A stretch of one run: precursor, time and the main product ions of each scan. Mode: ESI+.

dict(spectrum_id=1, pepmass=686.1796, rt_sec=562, peak_list=[(147.0570, 77), (209.9071, 67), (223.0626, 284), (224.0706, 92), (225.0428, 233), (234.2445, 54), (266.9977, 151), (269.0012, 72), (281.0590, 118), (283.0273, 168), (285.0042, 207), (286.0074, 92), (287.0098, 66), (297.0840, 282), (299.0612, 630), (300.0620, 193), (301.0084, 77), (301.0652, 79), (355.0693, 983), (356.0721, 193), (357.0660, 174), (359.0311, 74), (361.0323, 52), (371.0979, 999), (372.0464, 69), (372.1038, 332), (373.0841, 298), (374.0835, 90), (375.0866, 77), (415.0665, 76), (421.1768, 70), (429.0951, 73), (430.0936, 110), (431.0818, 129), (447.0963, 85), (686.1843, 526)])

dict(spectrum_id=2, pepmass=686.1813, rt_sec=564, peak_list=[(115.1186, 98), (175.1328, 110), (190.8976, 98), (203.0895, 112), (223.0640, 377), (224.0657, 77), (225.0483, 192), (234.1733, 128), (267.0016, 159), (267.9969, 92), (281.0565, 112), (285.0085, 318), (297.0871, 240), (298.0811, 137), (299.0615, 306), (300.0589, 82), (339.0409, 124), (342.0389, 102), (355.0694, 944), (358.0636, 114), (371.1010, 999), (372.1039, 220), (373.0782, 316), (373.1055, 237), (400.7262, 90), (407.3028, 128), (429.0757, 102), (445.1277, 82), (458.6935, 137), (521.2415, 84), (559.5153, 79), (560.6624, 133), (625.4675, 118), (684.2936, 104), (684.4904, 222), (686.1878, 198)])

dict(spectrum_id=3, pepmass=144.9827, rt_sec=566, peak_list=[(121.9678, 438), (144.9816, 999)])

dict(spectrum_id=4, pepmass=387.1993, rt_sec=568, peak_list=[(219.0967, 177), (268.1240, 100), (311.1798, 171), (340.3465, 52), (342.1915, 146), (385.2008, 125), (385.2571, 216), (387.1986, 999)])

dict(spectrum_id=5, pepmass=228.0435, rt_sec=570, peak_list=[(141.1326, 154), (186.9708, 118), (228.0434, 999)])

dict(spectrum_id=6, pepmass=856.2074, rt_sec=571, peak_list=[(149.0443, 75), (223.0618, 237), (224.0610, 93), (225.0500, 172), (267.0034, 148), (268.9897, 140), (281.0453, 74), (285.0103, 176), (286.0078, 243), (287.0049, 161), (298.0788, 83), (299.0664, 289), (300.0636, 260), (301.0607, 260), (341.0163, 113), (355.0706, 722), (356.0735, 424), (357.0683, 885), (358.0670, 334), (359.0286, 272), (360.0284, 118), (361.0268, 310), (371.0995, 575), (372.1047, 388), (373.1019, 727), (374.0977, 241), (375.0887, 143), (431.0922, 278), (445.1172, 244), (446.1195, 246), (447.1141, 213), (448.1138, 196), (449.1140, 205), (522.1424, 83), (853.2407, 102), (856.2090, 999)])

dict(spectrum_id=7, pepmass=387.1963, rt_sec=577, peak_list=[(232.1469, 533), (236.8767, 511), (332.1187, 533), (338.3485, 444), (385.1774, 544), (385.2403, 344), (385.2883, 999)])

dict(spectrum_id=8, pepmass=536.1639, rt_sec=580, peak_list=[(149.0428, 126), (167.0518, 99), (221.0875, 109), (223.0657, 141), (225.0456, 257), (233.0696, 124), (281.0256, 203), (281.0528, 297), (281.2878, 139), (282.2771, 999), (283.0209, 317), (283.2790, 126), (298.9904, 124), (299.0656, 947), (300.0611, 613), (301.0669, 148), (308.1555, 124), (326.9613, 188), (341.0234, 114), (359.0327, 106), (361.0226, 116), (366.1927, 101), (371.1528, 166), (374.2106, 136), (415.0329, 129), (475.2949, 148), (503.0100, 141), (503.0614, 141), (503.1104, 680), (504.0924, 260), (505.1106, 195), (519.1304, 596), (519.9501, 121), (520.1403, 418), (521.1475, 240), (536.1647, 551)])

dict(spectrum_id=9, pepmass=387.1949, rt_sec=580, peak_list=[(339.0595, 60), (339.3452, 155), (385.1830, 147), (385.2201, 57), (385.2529, 497), (387.1957, 999)])

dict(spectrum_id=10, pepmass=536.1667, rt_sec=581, peak_list=[(167.0445, 68), (179.0973, 53), (239.0882, 95), (240.1022, 54), (251.0456, 57), (264.9922, 50), (266.9930, 68), (267.0258, 51), (267.9897, 55), (281.0417, 80), (281.2863, 61), (282.2771, 109), (283.0406, 163), (283.2416, 70), (297.8035, 57), (299.0601, 999), (300.0561, 258), (301.0669, 185), (302.0657, 52), (326.9561, 74), (328.9574, 69), (344.9717, 163), (346.9753, 72), (359.0278, 185), (361.0269, 65), (410.7890, 55), (415.0366, 108), (416.0289, 105), (476.2988, 52), (503.1039, 300), (504.1132, 97), (505.0940, 78), (506.0994, 58), (519.1338, 341), (520.1494, 57), (536.1666, 175)])

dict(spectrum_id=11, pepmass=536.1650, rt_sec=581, peak_list=[(149.0527, 51), (151.0331, 52), (167.0539, 95), (225.0299, 68), (239.0937, 115), (252.0358, 77), (266.0114, 61), (281.0186, 69), (281.0474, 154), (281.2502, 62), (281.2983, 127), (282.2773, 187), (283.2786, 202), (285.0104, 80), (297.1057, 61), (299.0618, 999), (299.3058, 124), (300.0657, 180), (301.0653, 155), (310.3106, 81), (326.9572, 71), (344.9774, 115), (359.0211, 105), (415.0244, 92), (415.0532, 91), (417.0290, 67), (475.2915, 84), (497.2697, 61), (503.1091, 421), (504.1005, 207), (505.1023, 169), (519.1423, 195), (520.0954, 57), (520.1415, 86), (521.1455, 112), (536.1686, 482)])

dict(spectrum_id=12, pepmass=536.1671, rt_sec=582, peak_list=[(149.0648, 116), (205.0614, 147), (223.0629, 434), (266.0226, 126), (267.0025, 103), (271.2834, 111), (281.0572, 116), (281.3017, 201), (282.0558, 237), (282.2388, 119), (282.2809, 578), (297.0840, 139), (298.9660, 101), (299.0577, 999), (300.0674, 212), (301.0623, 300), (302.0655, 137), (321.2396, 124), (326.9676, 194), (327.9584, 106), (344.9795, 429), (359.0352, 225), (371.1235, 142), (415.0309, 155), (417.0471, 240), (502.9198, 121), (503.1138, 297), (504.1129, 250), (519.0344, 132), (519.1413, 418), (520.1462, 454), (521.1276, 418), (522.2222, 119), (533.3240, 106), (534.5829, 129), (536.1633, 859)])

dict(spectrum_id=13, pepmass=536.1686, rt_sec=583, peak_list=[(191.0040, 154), (203.1326, 146), (225.0371, 170), (239.1021, 141), (250.9682, 128), (251.0441, 217), (260.0576, 165), (265.0128, 128), (267.0035, 120), (277.9001, 110), (281.0506, 175), (282.2800, 693), (283.2885, 264), (298.1217, 180), (299.0618, 999), (299.2994, 330), (300.0656, 180), (301.0594, 146), (317.1701, 128), (334.9916, 107), (376.1779, 144), (381.8134, 133), (415.0329, 180), (416.0415, 282), (475.3022, 136), (489.8026, 272), (503.0966, 309), (504.0931, 251), (504.1301, 254), (505.1125, 165), (519.1539, 248), (520.1400, 293), (521.1356, 390), (533.3355, 115), (533.3925, 118), (536.1672, 128)])

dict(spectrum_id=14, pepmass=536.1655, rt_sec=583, peak_list=[(217.0932, 154), (239.0862, 179), (244.8242, 105), (282.2802, 641), (283.2828, 216), (299.0625, 999), (299.3006, 154), (300.0647, 170), (301.0572, 367), (302.2769, 108), (326.9464, 99), (328.9174, 151), (346.9748, 136), (361.2401, 123), (413.1291, 74), (415.0539, 327), (417.0428, 210), (433.0436, 83), (453.2090, 120), (478.7973, 46), (489.8246, 71), (492.7886, 123), (502.9535, 96), (503.1063, 163), (504.1076, 142), (505.1064, 133), (507.8278, 170), (511.0084, 71), (512.0247, 114), (516.5532, 80), (519.1509, 278), (520.1573, 148), (521.1315, 151)])

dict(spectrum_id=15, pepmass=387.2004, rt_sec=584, peak_list=[(255.1192, 166), (385.1437, 111), (385.1795, 157), (385.2159, 166), (385.2528, 145), (387.1962, 999)])

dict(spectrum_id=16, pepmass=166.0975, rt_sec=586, peak_list=[(124.0830, 210), (166.0961, 999)])

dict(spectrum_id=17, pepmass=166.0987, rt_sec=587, peak_list=[(165.0952, 62), (165.1128, 108), (166.0960, 999)])

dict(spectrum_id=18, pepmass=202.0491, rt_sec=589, peak_list=[(137.0865, 105), (143.9713, 135), (179.9786, 93), (184.0478, 105), (202.0483, 999)])

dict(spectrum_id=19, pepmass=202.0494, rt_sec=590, peak_list=[(132.9906, 999), (149.9876, 745), (159.9482, 294), (160.1008, 803), (179.9785, 274)])

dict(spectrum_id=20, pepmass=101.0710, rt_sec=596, peak_list=[(101.0715, 999), (101.1198, 52), (101.4910, 16)])

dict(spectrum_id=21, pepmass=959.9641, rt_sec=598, peak_list=[(284.7782, 39), (311.9264, 13), (355.1683, 25), (357.9195, 42), (431.9464, 27), (451.1429, 17), (488.5101, 14), (503.3456, 16), (528.7700, 20), (665.5269, 24), (669.5881, 18), (687.6206, 32), (772.6746, 26), (825.8115, 37), (825.9494, 18), (825.9843, 31), (894.5667, 19), (913.8892, 19), (915.9417, 38), (950.1456, 16), (958.0163, 30), (959.9670, 999)])

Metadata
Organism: Staphylococcus aureus
MS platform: maXis
Extract: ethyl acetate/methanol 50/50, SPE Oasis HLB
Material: bacterial isolate extract
Clinical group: atopic dermatitis
Project: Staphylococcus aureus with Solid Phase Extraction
